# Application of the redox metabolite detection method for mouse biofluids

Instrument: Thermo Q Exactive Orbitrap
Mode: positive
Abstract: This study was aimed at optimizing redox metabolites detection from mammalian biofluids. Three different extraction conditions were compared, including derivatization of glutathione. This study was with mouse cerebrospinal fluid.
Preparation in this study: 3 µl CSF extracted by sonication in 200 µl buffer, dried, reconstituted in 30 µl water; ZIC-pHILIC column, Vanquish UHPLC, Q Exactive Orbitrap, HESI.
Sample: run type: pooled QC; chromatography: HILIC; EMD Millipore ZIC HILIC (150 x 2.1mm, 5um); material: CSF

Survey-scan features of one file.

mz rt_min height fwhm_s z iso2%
156.987 10.03 1.8e5 48 - -
111.092 10.03 1.7e5 119 - -
572.488 10.03 1.6e5 114 1 -
183.149 10.03 1.2e5 77 - -
241.129 10.07 1.4e6 15 1 -
544.457 10.07 3.8e5 130 1 -
284.196 10.07 2.2e5 91 1 -
451.007 10.07 1.9e5 42 - -
469.017 10.07 1.7e5 34 - -
74.097 10.10 7.1e6 9 - -
255.008 10.10 5.9e5 37 - -
174.998 10.10 3.2e5 43 - -
120.066 10.10 1.3e5 23 - -
276.119 10.14 2.0e6 13 1 2
212.043 10.14 3.9e5 13 - -
236.998 10.14 2.2e5 55 - -
74.096 10.18 8.8e6 9 - -
166.071 10.18 4.3e6 15 1 1
210.061 10.18 4.1e5 20 - -
192.050 10.18 3.7e5 25 1 -
233.027 10.21 2.8e5 17 - -
365.105 10.25 2.8e5 28 1 -
232.129 10.29 3.1e5 17 1 -
337.087 10.32 5.8e5 15 1 -
359.069 10.36 1.7e5 15 - -
231.097 10.36 1.3e5 15 - -
249.045 10.40 4.8e5 15 - -
74.096 10.43 8.8e6 11 - -
277.139 10.43 3.2e5 13 1 -
271.027 10.43 1.4e5 18 - -
144.982 10.47 2.9e5 195 - -
150.998 10.54 1.9e5 15 - -
128.953 10.58 2.1e5 18 - -
74.097 10.65 7.7e6 9 - -
347.072 10.65 1.4e5 18 - -
139.018 10.65 1.2e5 37 - -
233.113 10.80 1.3e5 13 - -
74.096 10.83 7.2e6 9 - -
233.149 10.83 2.3e5 15 - -
252.993 10.87 1.1e6 31 1 -
476.980 10.87 2.3e5 24 1 -
454.998 10.87 1.5e5 20 - -
231.011 10.91 5.2e5 18 - -
365.082 10.91 4.4e5 22 1 -
387.064 10.94 1.5e5 24 - -
181.008 10.98 7.1e5 39 - -
482.997 10.98 4.3e5 28 - -
74.096 11.02 6.2e6 24 - -
90.091 11.02 1.2e5 37 - -
105.110 11.09 1.2e5 33 - -
274.975 11.13 1.6e5 35 - -
104.107 11.16 2.3e6 31 - -
291.130 11.16 1.7e5 13 - -
139.018 11.31 1.3e5 31 - -
123.040 11.38 2.2e5 583 - -
74.097 11.42 5.4e6 9 - -
74.096 11.49 5.7e6 20 - -
114.091 11.60 5.5e5 9 - -
74.096 11.67 5.6e6 9 - -
156.948 11.67 1.9e5 18 - -
619.166 11.82 2.7e5 15 1 -
142.939 11.85 2.9e5 18 - -
147.076 11.85 1.4e5 9 - -
74.096 11.89 5.7e6 11 - -
262.888 11.89 1.4e5 15 - -
164.920 11.93 2.5e5 20 - -
114.091 11.96 5.6e5 15 - -
135.102 11.96 4.5e5 131 - -
171.149 12.00 1.0e6 155 - -
162.076 12.00 2.0e5 53 - -
203.150 12.00 1.6e5 20 - -
74.096 12.04 5.5e6 13 - -
180.087 12.04 1.8e5 55 - -
164.103 12.15 3.5e5 28 1 8
243.965 12.18 1.8e5 20 - -
74.096 12.26 6.1e6 13 - -
114.091 12.33 5.3e5 22 - -
139.018 12.44 1.2e5 26 - -
74.096 12.51 5.1e6 13 - -
114.091 12.55 5.3e5 15 - -
74.096 12.73 4.9e6 7 - -
114.091 12.77 5.1e5 13 - -
139.018 12.77 1.3e5 18 - -
189.160 12.80 8.0e5 20 1 -
74.097 12.88 4.1e6 9 - -
74.096 12.95 5.6e6 13 - -
147.076 12.95 7.8e5 9 - -
162.076 12.95 5.9e5 9 - -
114.091 12.95 5.4e5 13 - -
130.050 12.95 4.4e5 9 - -
165.087 12.95 4.4e5 9 - -
191.139 12.95 4.0e5 22 1 -
74.096 13.13 5.0e6 7 - -
74.096 13.24 5.1e6 20 - -
114.091 13.28 5.1e5 13 - -
162.076 13.28 3.9e5 9 - -
165.087 13.28 3.1e5 9 - -
414.006 13.28 1.6e5 9 - -
164.067 13.35 1.4e5 348 - -
114.091 13.39 5.4e5 9 - -
139.018 13.39 1.4e5 31 - -
97.991 13.39 1.4e5 577 - -
128.953 13.46 7.0e5 218 - -
74.097 13.68 4.3e6 9 - -
74.096 13.75 6.4e6 9 - -
157.170 13.75 2.6e5 76 1 -
139.018 13.86 1.2e5 26 - -
74.096 13.90 6.1e6 15 - -
135.102 13.90 4.5e5 39 - -
74.096 14.11 6.5e6 15 - -
191.077 14.11 1.3e5 22 - -
147.113 14.13 1.7e6 22 1 -
130.086 14.13 9.2e5 22 1 -
137.103 14.13 2.8e5 22 - -
155.127 14.16 6.2e5 20 - -
135.102 14.23 4.3e5 30 - -
246.181 14.23 1.5e5 23 - -
139.018 14.23 1.3e5 18 - -
74.096 14.26 8.0e6 35 - -
203.103 14.31 1.3e5 12 - -
162.076 14.38 6.2e5 9 - -
414.006 14.38 5.3e5 11 - -
147.076 14.38 4.7e5 11 - -
165.087 14.38 4.5e5 11 - -
130.050 14.38 4.0e5 11 - -
249.108 14.38 3.4e5 6 - -
132.077 14.38 2.3e5 6 - -
231.097 14.38 2.2e5 6 - -
342.139 14.38 2.2e5 6 - -
441.162 14.38 1.6e5 6 - -
309.129 14.38 1.5e5 8 - -
175.119 14.41 8.0e5 6 - -
171.149 14.48 9.5e5 12 - -
175.119 14.58 3.7e6 11 - -
114.091 14.66 5.4e5 11 - -
175.119 14.76 5.3e6 21 1 -
185.127 14.76 5.1e6 27 - -
184.124 14.76 2.4e5 26 - -
135.102 14.79 4.5e5 24 - -
74.096 14.81 6.2e6 6 1 -
114.091 14.81 5.9e5 17 - -
74.096 14.94 7.6e6 12 1 -
171.149 14.96 1.0e6 265 - -
139.018 15.14 1.3e5 17 - -
75.100 15.16 3.9e5 12 - -
139.123 15.19 4.4e5 42 - -
75.100 15.26 3.2e5 8 - -
135.102 15.29 4.3e5 59 - -
114.091 15.31 5.3e5 12 - -
114.091 15.46 5.5e5 14 - -
139.123 15.46 4.9e5 14 - -
139.018 15.46 1.2e5 9 - -
75.100 15.49 3.5e5 21 - -
74.096 15.64 7.1e6 8 - -
139.123 15.64 6.0e5 20 - -
128.953 15.72 6.7e5 12 - -
75.100 15.77 3.8e5 20 - -
114.091 15.94 5.3e5 8 - -
139.123 15.97 6.0e5 14 - -
114.091 16.12 5.6e5 14 - -
74.096 16.29 8.8e6 32 1 -
114.091 16.29 5.7e5 14 - -
74.096 16.40 6.8e6 12 - -
143.040 16.52 2.4e5 109 - -
139.123 16.65 6.7e5 23 - -
75.100 16.65 4.0e5 24 - -
111.092 16.65 1.7e5 196 - -
114.091 16.77 5.5e5 27 - -
75.100 16.85 4.1e5 8 - -
74.097 17.10 5.8e6 6 - -
114.091 17.22 5.6e5 8 - -
75.100 17.22 3.3e5 11 - -
74.096 17.25 8.1e6 17 1 -
139.123 17.25 6.4e5 11 - -
139.123 17.40 6.8e5 14 - -
114.091 17.43 5.5e5 9 - -
75.100 17.43 4.0e5 26 - -
114.091 17.55 5.4e5 26 - -
143.040 17.60 2.8e5 60 - -
139.123 17.65 6.3e5 11 - -
74.096 17.70 7.5e6 15 - -
135.102 17.70 4.6e5 149 - -
139.123 17.75 6.8e5 11 - -
74.096 17.93 7.4e6 18 1 -
198.001 17.98 1.6e5 204 - -
197.017 18.05 1.2e5 180 - -
143.040 18.08 3.0e5 77 - -
374.903 18.08 1.4e5 198 1 -
114.091 18.13 5.7e5 24 - -
164.103 18.13 2.0e5 59 - -
297.960 18.33 1.2e5 187 - -
114.091 18.36 5.4e5 27 - -
74.096 18.38 7.9e6 14 - -
128.953 18.41 6.7e5 23 - -
74.096 18.51 7.8e6 15 - -
139.123 18.51 7.0e5 26 - -
339.264 18.51 1.8e5 585 - -
165.087 18.63 4.2e5 44 - -
296.926 18.63 1.6e5 118 - -
74.097 18.68 6.7e6 6 1 -
